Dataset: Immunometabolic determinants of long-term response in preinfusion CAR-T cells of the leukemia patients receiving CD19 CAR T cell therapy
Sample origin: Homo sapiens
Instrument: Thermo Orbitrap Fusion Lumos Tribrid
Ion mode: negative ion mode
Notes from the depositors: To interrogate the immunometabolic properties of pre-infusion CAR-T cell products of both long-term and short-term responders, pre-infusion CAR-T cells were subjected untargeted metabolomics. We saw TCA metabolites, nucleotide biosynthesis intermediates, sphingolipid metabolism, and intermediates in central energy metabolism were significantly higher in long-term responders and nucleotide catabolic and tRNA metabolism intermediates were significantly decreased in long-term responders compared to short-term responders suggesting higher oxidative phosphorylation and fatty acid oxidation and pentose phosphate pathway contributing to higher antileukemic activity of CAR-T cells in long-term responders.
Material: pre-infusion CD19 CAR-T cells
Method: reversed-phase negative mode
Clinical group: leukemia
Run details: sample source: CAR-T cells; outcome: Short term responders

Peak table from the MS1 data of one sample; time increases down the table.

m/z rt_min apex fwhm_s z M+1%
349.0293 8.18 9.0e4 3 - -
609.0393 8.18 8.9e4 14 - -
583.0231 8.18 8.1e4 4 - -
419.0143 8.19 3.1e5 44 - -
375.0263 8.19 1.4e5 56 - -
455.0341 8.19 1.4e5 51 - -
146.9878 8.19 1.4e5 69 - -
593.0452 8.19 9.6e4 5 - -
549.0005 8.19 8.8e4 3 - -
440.9808 8.19 6.7e4 5 - -
372.9919 8.20 3.5e5 27 - -
447.0087 8.20 3.4e5 48 - -
368.9801 8.20 1.7e5 36 - -
477.0378 8.20 1.4e5 66 - -
565.0333 8.20 9.3e4 39 - -
513.0567 8.20 9.3e4 13 - -
463.0600 8.20 7.8e4 5 - -
340.9856 8.20 2.3e5 37 - -
360.9925 8.20 2.2e5 47 - -
320.9793 8.20 1.6e5 12 - -
328.9046 8.21 9.1e4 11 - -
505.0509 8.21 8.9e4 16 - -
593.0260 8.22 7.7e4 5 - -
449.0435 8.23 1.4e5 55 - -
332.9786 8.23 8.5e4 11 - -
479.0152 8.24 2.7e5 51 - -
191.1081 8.24 2.6e5 65 - -
393.0176 8.24 2.6e5 65 - -
459.0091 8.24 2.4e5 51 - -
425.0421 8.24 8.8e4 5 - -
435.0453 8.24 8.7e4 12 - -
212.9978 8.24 7.0e4 7 - -
603.0488 8.24 6.5e4 6 - -
449.0241 8.25 3.4e5 46 - -
453.0186 8.25 3.0e5 68 - -
380.9990 8.25 2.9e5 60 - -
425.0056 8.25 2.6e5 49 - -
493.0306 8.25 2.4e5 38 - -
481.0305 8.25 2.2e5 49 - -
413.0242 8.25 2.2e5 68 - -
495.0286 8.25 2.1e5 65 - -
473.0245 8.25 2.1e5 43 - -
352.9862 8.25 1.9e5 52 - -
453.0367 8.25 1.4e5 37 - -
525.0566 8.25 1.3e5 51 - -
493.0505 8.25 1.3e5 52 - -
481.0503 8.25 1.2e5 39 - -
484.9872 8.25 9.9e4 9 - -
477.0553 8.25 9.8e4 13 - -
587.0150 8.25 8.0e4 7 - -
529.0685 8.25 7.5e4 9 - -
415.0582 8.25 7.4e4 3 - -
643.0422 8.25 6.6e4 6 - -
503.0157 8.26 2.5e5 70 - -
416.9813 8.26 9.7e4 22 - -
587.0357 8.26 9.3e4 4 - -
475.0594 8.26 6.2e4 5 - -
282.9818 8.27 1.8e5 55 - -
202.1183 8.28 1.9e5 15 - -
497.0431 8.28 9.4e4 27 - -
452.9991 8.29 3.6e5 39 - -
416.9993 8.29 3.3e5 54 - -
467.0146 8.29 3.3e5 54 - -
408.9925 8.29 3.2e5 47 - -
440.9990 8.29 3.1e5 89 - -
404.9990 8.29 2.7e5 46 - -
531.0276 8.29 2.6e5 41 - -
427.0024 8.29 2.6e5 50 - -
465.0367 8.29 1.5e5 43 - -
475.0399 8.29 1.4e5 50 - -
439.0396 8.29 1.2e5 63 - -
553.0511 8.29 9.8e4 14 - -
472.9866 8.29 9.3e4 10 - -
349.0293 8.29 6.4e4 4 - -
437.0052 8.30 3.1e5 48 - -
464.9991 8.30 3.0e5 42 - -
436.9872 8.30 1.4e5 94 - -
563.0542 8.30 8.0e4 6 - -
439.0206 8.32 2.5e5 42 - -
201.0717 8.32 2.4e5 14 - -
523.0409 8.32 1.6e5 36 - -
487.0406 8.32 1.1e5 54 - -
166.9939 8.32 9.7e4 4 - -
569.0055 8.32 8.1e4 14 - -
491.0152 8.33 2.5e5 51 - -
500.9996 8.33 2.2e5 49 - -
476.9993 8.33 2.0e5 54 - -
202.1087 8.33 2.0e5 11 - -
502.9961 8.33 1.8e5 43 - -
255.0061 8.33 9.3e4 7 - -
518.9900 8.33 9.1e4 4 - -
483.0091 8.34 3.4e5 72 - -
431.0150 8.34 3.2e5 65 - -
178.2922 8.34 3.1e5 3 - -
406.9964 8.34 2.7e5 60 - -
509.0055 8.34 2.2e5 37 - -
492.9932 8.34 1.4e5 40 - -
117.0196 8.34 1.1e5 126 - -
589.0124 8.34 1.0e5 6 - -
548.9996 8.34 8.7e4 6 - -
361.0293 8.34 6.6e4 3 - -
465.0184 8.35 3.6e5 66 - -
235.9266 8.35 2.4e5 77 - -
491.0345 8.35 1.8e5 48 - -
443.0337 8.35 1.7e5 54 - -
525.0374 8.35 1.3e5 43 - -
593.0252 8.35 1.3e5 4 - -
623.0352 8.35 1.2e5 4 - -
194.9250 8.35 1.1e5 22 - -
187.9423 8.35 1.0e5 10 - -
474.9833 8.35 9.8e4 7 - -
451.0027 8.35 3.3e5 72 - -
231.9320 8.35 2.7e5 97 - -
456.9932 8.35 2.1e5 49 - -
478.9960 8.35 1.9e5 49 - -
521.0248 8.35 1.6e5 40 - -
146.9237 8.35 1.3e5 63 - -
519.0274 8.36 3.3e5 58 - -
411.0083 8.36 3.2e5 59 - -
461.0057 8.36 3.0e5 66 - -
501.0369 8.36 2.8e5 51 - -
457.0118 8.36 2.8e5 47 - -
463.0028 8.36 2.6e5 60 - -
463.0220 8.36 2.5e5 74 - -
499.0213 8.36 2.5e5 56 - -
376.9861 8.36 2.4e5 28 - -
468.9928 8.36 2.4e5 44 - -
511.0409 8.36 2.3e5 50 - -
459.0278 8.36 2.3e5 51 - -
501.0185 8.36 2.2e5 54 - -
483.0463 8.36 2.1e5 50 - -
515.0523 8.36 1.9e5 45 - -
480.9932 8.36 1.9e5 47 - -
499.0409 8.36 1.6e5 41 - -
450.9834 8.36 1.4e5 35 - -
414.9841 8.36 1.2e5 59 - -
485.0431 8.36 1.1e5 34 - -
587.0552 8.36 9.1e4 9 - -
615.0477 8.36 8.9e4 7 - -
286.9766 8.36 8.2e4 6 - -
547.0408 8.36 8.0e4 5 - -
509.0618 8.36 7.8e4 6 - -
497.0251 8.37 2.9e5 72 - -
430.9962 8.37 2.3e5 65 - -
541.0315 8.37 1.6e5 49 - -
475.0214 8.38 2.4e5 59 - -
285.2077 8.38 2.0e5 3 - -
523.0218 8.38 1.9e5 48 - -
505.0314 8.38 1.5e5 42 - -
129.0197 8.38 8.4e4 6 - -
505.0500 8.38 8.0e4 10 - -
489.0184 8.39 2.4e5 45 - -
471.0273 8.39 2.1e5 43 - -
504.9932 8.39 1.2e5 49 - -
581.0061 8.39 1.0e5 19 - -
513.0188 8.40 2.5e5 67 - -
489.0375 8.40 1.6e5 63 - -
483.0278 8.40 1.5e5 51 - -
571.0411 8.40 1.3e5 51 - -
497.0617 8.40 1.2e5 32 - -
635.0154 8.40 1.1e5 5 - -
250.9955 8.41 9.8e4 6 - -
201.3519 8.42 3.8e5 5 - -
202.8096 8.42 3.7e5 5 - -
462.9841 8.42 1.1e5 37 - -
218.9885 8.42 1.0e5 11 - -
186.9996 8.42 8.7e4 27 - -
337.0295 8.42 7.4e4 5 - -
202.1121 8.43 3.1e5 6 - -
253.0836 8.43 1.8e5 2 - -
573.0379 8.43 1.5e5 44 - -
344.9798 8.43 1.1e5 7 - -
404.9810 8.43 1.1e5 29 - -
529.0682 8.43 1.1e5 21 - -
459.0469 8.43 9.5e4 57 - -
127.0153 8.43 8.6e4 6 - -
317.0237 8.43 6.4e4 6 - -
505.0118 8.44 3.3e5 58 - -
428.9990 8.44 2.9e5 52 - -
485.0251 8.44 2.7e5 58 - -
451.0209 8.44 2.6e5 47 - -
495.0089 8.44 2.4e5 56 - -
444.9931 8.44 2.3e5 50 - -
454.9960 8.44 2.1e5 47 - -
490.9959 8.44 2.1e5 42 - -
547.0026 8.44 1.8e5 36 - -
503.0345 8.44 1.6e5 43 - -
591.0287 8.44 1.5e5 45 - -
438.9837 8.44 1.3e5 39 - -
460.9869 8.44 1.3e5 44 - -
173.9264 8.44 1.1e5 85 - -
497.0057 8.45 2.5e5 51 - -
487.0024 8.45 2.3e5 44 - -
434.9898 8.45 1.9e5 52 - -
471.0461 8.45 9.2e4 24 - -
609.0387 8.45 8.6e4 5 - -
593.0058 8.45 8.3e4 8 - -
493.0120 8.46 2.5e5 60 - -
511.0212 8.46 2.4e5 48 - -
529.0118 8.46 2.3e5 37 - -
514.9961 8.46 1.9e5 27 - -
517.0316 8.46 1.8e5 52 - -
597.0566 8.46 1.1e5 30 - -
575.0349 8.46 1.1e5 16 - -
402.9838 8.46 1.1e5 56 - -
693.0374 8.46 9.0e4 5 - -
205.0090 8.46 6.7e4 5 - -
547.0219 8.47 3.3e5 52 - -
469.0116 8.47 3.2e5 41 - -
485.0053 8.47 3.1e5 52 - -
481.0126 8.47 2.8e5 67 - -
477.0184 8.47 2.8e5 54 - -
517.0116 8.47 2.7e5 48 - -
529.0313 8.47 2.6e5 53 - -
521.0062 8.47 2.6e5 48 - -
525.0185 8.47 2.5e5 53 - -
475.0024 8.47 2.4e5 45 - -
533.0060 8.47 2.4e5 35 - -
579.0285 8.47 2.4e5 46 - -
509.0248 8.47 2.3e5 48 - -
523.0025 8.47 2.3e5 39 - -
527.0153 8.47 2.2e5 53 - -
545.0061 8.47 2.1e5 40 - -
442.9963 8.47 1.9e5 58 - -
410.9900 8.47 1.9e5 48 - -
557.0251 8.47 1.9e5 46 - -
543.0089 8.47 1.8e5 56 - -
585.0188 8.47 1.8e5 32 - -
567.0286 8.47 1.8e5 48 - -
470.9896 8.47 1.7e5 41 - -
597.0189 8.47 1.7e5 44 - -
458.9899 8.47 1.7e5 58 - -
629.0253 8.47 1.7e5 46 - -
506.9895 8.47 1.7e5 40 - -
543.0474 8.47 1.7e5 52 - -
364.9855 8.47 1.7e5 44 - -
549.0382 8.47 1.6e5 48 - -
560.9991 8.47 1.6e5 20 - -
555.0286 8.47 1.6e5 54 - -
577.0323 8.47 1.6e5 45 - -
495.0463 8.47 1.5e5 39 - -
538.9961 8.47 1.5e5 38 - -
536.9993 8.47 1.4e5 41 - -
671.0359 8.47 1.4e5 5 - -
527.0526 8.47 1.3e5 37 - -
617.0253 8.47 1.3e5 47 - -
553.0313 8.47 1.3e5 35 - -
575.0544 8.47 1.3e5 37 - -
518.9897 8.47 1.2e5 31 - -
494.9899 8.47 1.2e5 43 - -
621.0385 8.47 1.2e5 15 - -
537.0383 8.47 1.2e5 63 - -
392.9806 8.47 1.2e5 26 - -
535.0404 8.47 1.2e5 32 - -
507.0465 8.47 1.2e5 36 - -
531.0474 8.47 1.2e5 50 - -
472.9864 8.47 1.1e5 29 - -
256.9851 8.47 1.1e5 3 - -
235.0000 8.47 1.1e5 15 - -
528.9927 8.47 1.0e5 38 - -
229.0096 8.47 1.0e5 8 - -
232.9854 8.47 1.0e5 3 - -
268.9857 8.47 1.0e5 5 - -
206.9872 8.47 9.1e4 6 - -
572.9989 8.47 9.0e4 9 - -
212.9978 8.47 9.0e4 5 - -
567.0476 8.47 8.3e4 5 - -
503.0523 8.47 7.6e4 17 - -
541.0507 8.47 7.4e4 11 - -
499.0031 8.48 1.9e5 65 - -
649.0328 8.49 9.7e4 10 - -
427.0395 8.50 7.8e4 9 - -
390.9840 8.51 1.1e5 47 - -
255.0059 8.51 8.4e4 3 - -
208.9837 8.51 8.4e4 11 - -
539.0156 8.52 2.3e5 36 - -
587.0149 8.52 1.8e5 43 - -
524.9998 8.52 1.4e5 43 - -
611.0142 8.52 1.2e5 23 - -
773.5836 8.52 1.1e5 52 - -
563.0342 8.53 2.2e5 34 - -
749.5736 8.53 1.9e5 51 - -
571.0219 8.53 1.7e5 30 - -
805.5813 8.53 1.7e5 70 - -
567.0083 8.53 1.7e5 35 - -
589.0320 8.53 1.6e5 34 - -
575.0154 8.53 1.6e5 38 - -
599.0147 8.53 1.5e5 27 - -
573.0191 8.53 1.4e5 56 - -
852.5781 8.53 1.3e5 18 - -
623.0355 8.53 1.2e5 13 - -
516.9933 8.53 1.2e5 41 - -
236.9964 8.53 1.1e5 4 - -
555.0473 8.53 1.1e5 32 - -
615.0083 8.53 1.1e5 10 - -
679.0227 8.53 1.0e5 11 - -
378.9839 8.53 1.0e5 10 - -
486.9837 8.53 9.8e4 39 - -
401.0424 8.53 7.7e4 4 - -
178.9940 8.53 7.2e4 6 - -
583.0407 8.56 2.0e5 46 - -
559.0219 8.56 1.8e5 42 - -
229.1810 8.56 1.4e5 10 - -
509.0442 8.56 1.0e5 73 - -
627.0473 8.56 9.6e4 6 - -
563.0539 8.56 9.2e4 19 - -
496.9870 8.56 8.8e4 37 - -
129.9367 8.56 7.9e4 7 - -
513.0563 8.56 7.1e4 3 - -
544.9864 8.56 6.9e4 3 - -
561.0376 8.56 2.0e5 43 - -
426.9838 8.56 1.5e5 45 - -
579.0085 8.56 1.4e5 36 - -
661.0330 8.56 1.1e5 30 - -
647.0533 8.56 1.1e5 18 - -
571.0022 8.56 1.0e5 53 - -
627.0085 8.56 9.8e4 14 - -
131.0352 8.56 8.1e4 53 - -
250.9956 8.56 6.9e4 5 - -
201.9988 8.57 2.7e5 7 - -
569.0244 8.57 2.6e5 47 - -
507.0089 8.57 2.4e5 47 - -
533.0434 8.57 2.2e5 48 - -
545.0250 8.57 2.1e5 32 - -
512.9992 8.57 1.8e5 28 - -
551.0151 8.57 1.8e5 33 - -
422.9901 8.57 1.4e5 48 - -
607.0222 8.57 1.3e5 39 - -
635.0152 8.57 1.3e5 11 - -
583.0212 8.57 1.2e5 27 - -
215.1661 8.57 1.1e5 2 - -
643.0203 8.57 1.1e5 4 - -
621.0190 8.57 1.0e5 3 - -
693.0389 8.57 1.0e5 6 - -
216.8540 8.57 9.2e4 6 - -
615.0476 8.58 1.2e5 32 - -
589.0122 8.58 9.9e4 9 - -
530.9899 8.58 9.6e4 19 - -
202.1087 8.59 3.1e5 4 - -
511.0025 8.59 1.9e5 57 - -
547.0594 8.59 1.3e5 42 - -
605.0449 8.59 9.2e4 9 - -
675.0489 8.59 8.6e4 10 - -
248.9969 8.59 8.5e4 5 - -
551.0340 8.60 2.5e5 47 - -
541.0125 8.60 1.8e5 43 - -
601.0312 8.60 1.7e5 55 - -
527.0351 8.60 1.6e5 77 - -
633.0380 8.60 1.5e5 48 - -
545.0440 8.60 1.5e5 46 - -
559.0022 8.60 1.4e5 30 - -
515.0337 8.60 1.4e5 37 - -
550.9963 8.60 1.2e5 36 - -
655.0420 8.60 9.9e4 6 - -
161.0459 8.60 9.6e4 15 - -
645.0380 8.60 9.5e4 11 - -
581.0052 8.60 9.5e4 39 - -
465.0555 8.60 9.4e4 6 - -
474.9831 8.60 8.6e4 11 - -
846.5877 8.60 7.7e4 46 - -
500.2795 8.61 2.7e5 2 - -
549.0181 8.61 2.6e5 36 - -
537.0184 8.61 2.5e5 52 - -
466.9959 8.61 2.3e5 34 - -
565.0121 8.61 2.2e5 40 - -
519.0089 8.61 1.9e5 52 - -
561.0183 8.61 1.7e5 51 - -
277.1451 8.61 1.7e5 3 - -
535.0022 8.61 1.7e5 37 - -
543.0282 8.61 1.7e5 40 - -
553.0127 8.61 1.7e5 54 - -
577.0124 8.61 1.6e5 42 - -
824.5466 8.61 1.6e5 46 - -
562.9957 8.61 1.2e5 33 - -
593.0249 8.61 1.2e5 30 - -
641.0251 8.61 1.1e5 11 - -
697.0485 8.61 1.1e5 21 - -
699.0282 8.61 1.0e5 9 - -
354.9837 8.61 9.4e4 42 - -
607.0613 8.61 8.2e4 5 - -
593.0054 8.61 8.1e4 5 - -
199.0210 8.63 1.4e5 3 - -
605.0250 8.63 1.3e5 19 - -
613.0309 8.63 1.2e5 14 - -
609.0381 8.63 9.6e4 8 - -
542.9901 8.63 9.6e4 21 - -
552.9925 8.63 9.2e4 10 - -
577.0506 8.63 7.4e4 14 - -
593.0450 8.64 1.3e5 41 - -
595.0020 8.64 1.1e5 22 - -
557.0440 8.64 9.5e4 20 - -
145.0509 8.64 8.2e4 55 - -
212.9978 8.64 7.6e4 5 - -
201.3520 8.65 3.6e5 3 - -
808.3133 8.65 3.1e5 13 - -
515.0154 8.65 2.6e5 85 - -
513.0368 8.65 2.3e5 36 - -
535.0221 8.65 2.1e5 59 - -
533.0244 8.65 1.9e5 31 - -
531.0090 8.65 1.9e5 61 - -
